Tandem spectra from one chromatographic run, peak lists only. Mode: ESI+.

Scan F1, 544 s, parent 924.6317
mz:295.2541 int:1
mz:401.0125 int:1
mz:414.2292 int:1
mz:581.8137 int:1
mz:773.7844 int:1
mz:922.0109 int:2
mz:922.6272 int:1
mz:924.6290 int:100

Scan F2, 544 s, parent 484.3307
mz:93.0618 int:5
mz:150.9961 int:4
mz:177.1134 int:5
mz:184.8864 int:7
mz:255.9604 int:5
mz:271.1908 int:4
mz:309.2833 int:6
mz:311.2943 int:100
mz:312.3008 int:11
mz:313.2975 int:8
mz:333.1978 int:5
mz:481.2610 int:6

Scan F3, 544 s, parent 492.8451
mz:89.0619 int:10
mz:133.0853 int:9
mz:162.0549 int:14
mz:221.1364 int:8
mz:311.2957 int:100
mz:312.3053 int:14
mz:313.2952 int:8
mz:333.1878 int:14
mz:487.7331 int:8

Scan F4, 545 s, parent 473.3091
mz:133.0871 int:8
mz:176.0704 int:2
mz:184.8885 int:2
mz:262.1262 int:2
mz:311.2920 int:43
mz:312.2993 int:8
mz:313.3005 int:3
mz:415.2470 int:2
mz:470.3538 int:5
mz:473.3074 int:100

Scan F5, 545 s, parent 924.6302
mz:923.6275 int:100
mz:924.6312 int:53

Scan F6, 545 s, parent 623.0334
mz:289.9442 int:4
mz:291.9398 int:5
mz:331.9514 int:7
mz:351.9659 int:5
mz:393.9719 int:20
mz:413.9754 int:14
mz:415.9733 int:15
mz:455.9895 int:16
mz:475.9944 int:20
mz:477.9926 int:35
mz:540.0062 int:77
mz:541.0024 int:10
mz:558.0154 int:32
mz:623.0317 int:100

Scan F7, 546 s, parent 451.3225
mz:95.0852 int:5
mz:111.1163 int:8
mz:133.0845 int:7
mz:139.1035 int:6
mz:176.0677 int:6
mz:244.9906 int:7
mz:311.2929 int:100
mz:312.2986 int:25

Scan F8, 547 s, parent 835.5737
mz:549.7527 int:2
mz:835.5776 int:100

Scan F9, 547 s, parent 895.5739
mz:226.9546 int:6
mz:332.0961 int:5
mz:350.1674 int:7
mz:356.8751 int:7
mz:895.5727 int:100

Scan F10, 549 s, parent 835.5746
mz:835.5754 int:100

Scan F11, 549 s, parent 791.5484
mz:311.2996 int:1
mz:791.5511 int:100

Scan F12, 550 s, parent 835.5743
mz:835.5748 int:100

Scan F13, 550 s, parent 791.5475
mz:791.5479 int:100

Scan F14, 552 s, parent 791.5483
mz:791.5483 int:100

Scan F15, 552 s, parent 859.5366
mz:311.2957 int:42
mz:312.2970 int:12
mz:313.3040 int:4
mz:547.2886 int:3
mz:710.9067 int:5
mz:791.5468 int:100
mz:792.5463 int:34
mz:793.5567 int:10

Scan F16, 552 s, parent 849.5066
mz:311.3014 int:7
mz:354.9033 int:5
mz:783.4083 int:6
mz:791.5557 int:100
mz:792.5468 int:51
mz:793.5466 int:14
mz:849.5012 int:17

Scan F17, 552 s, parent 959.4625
mz:624.7123 int:4
mz:791.5512 int:100
mz:792.5557 int:75
mz:793.5502 int:15
mz:837.5688 int:5

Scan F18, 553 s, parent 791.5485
mz:791.5501 int:100

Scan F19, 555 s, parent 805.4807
mz:194.9817 int:4
mz:198.9716 int:4
mz:242.8467 int:4
mz:433.7352 int:5
mz:701.5044 int:8
mz:746.5648 int:6
mz:747.5295 int:100
mz:748.5236 int:47
mz:749.5276 int:17
mz:805.4839 int:11

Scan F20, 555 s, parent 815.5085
mz:89.0607 int:7
mz:148.0629 int:6
mz:161.1163 int:6
mz:236.1470 int:7
mz:300.1310 int:5
mz:311.2935 int:68
mz:611.7376 int:6
mz:703.4907 int:9
mz:747.5189 int:100
mz:748.5283 int:31
mz:749.5271 int:6

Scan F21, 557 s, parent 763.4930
mz:361.1778 int:4
mz:703.4935 int:100
mz:704.4993 int:42
mz:705.5067 int:23
mz:763.4980 int:46

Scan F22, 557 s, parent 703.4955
mz:703.4961 int:100
mz:703.9926 int:1

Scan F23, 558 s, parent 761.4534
mz:160.0209 int:5
mz:237.1164 int:7
mz:395.1657 int:6
mz:657.4548 int:8
mz:658.4504 int:6
mz:703.5032 int:100
mz:704.4966 int:42
mz:705.4972 int:6
mz:706.5017 int:7

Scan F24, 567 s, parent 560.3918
mz:177.0880 int:19
mz:181.1211 int:17
mz:208.1281 int:7
mz:236.1282 int:7
mz:237.1331 int:7
mz:276.1296 int:8
mz:281.1668 int:7
mz:334.1293 int:10
mz:336.1443 int:8
mz:446.2555 int:15
mz:448.2617 int:20
mz:449.2621 int:11
mz:500.3584 int:7
mz:560.3932 int:100

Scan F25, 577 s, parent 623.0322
mz:289.9459 int:7
mz:331.9565 int:9
mz:353.9566 int:6
mz:393.9712 int:17
mz:413.9752 int:15
mz:415.9720 int:14
mz:455.9842 int:19
mz:475.9959 int:16
mz:477.9894 int:34
mz:478.9874 int:6
mz:540.0064 int:89
mz:541.0081 int:7
mz:558.0142 int:32
mz:623.0317 int:100

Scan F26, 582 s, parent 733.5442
mz:135.0057 int:6
mz:155.0108 int:5
mz:195.0050 int:10
mz:226.9555 int:12
mz:233.1703 int:6
mz:282.8159 int:5
mz:313.2735 int:22
mz:322.1026 int:5
mz:360.3195 int:6
mz:591.5244 int:15
mz:672.4696 int:7
mz:729.5091 int:8
mz:731.4967 int:12
mz:733.5430 int:100

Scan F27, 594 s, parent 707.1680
mz:223.0667 int:6
mz:227.0178 int:4
mz:285.0136 int:3
mz:300.0627 int:6
mz:355.0710 int:12
mz:356.0693 int:12
mz:358.0657 int:5
mz:359.0344 int:6
mz:360.0251 int:3
mz:373.0863 int:3
mz:707.1664 int:100

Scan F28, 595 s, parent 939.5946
mz:302.1830 int:4
mz:939.5996 int:100

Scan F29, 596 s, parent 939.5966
mz:582.2463 int:2
mz:708.1573 int:2
mz:939.5950 int:100

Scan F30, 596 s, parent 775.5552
mz:184.0719 int:9
mz:195.0052 int:14
mz:288.1475 int:4
mz:775.5556 int:100

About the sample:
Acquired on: maXis
This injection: treatment: Leucochoic acid; setting: bioreactor; time: 0 h
Study: Bile Acid Bioreactor Samples
Keywords: Bile Acids
MassIVE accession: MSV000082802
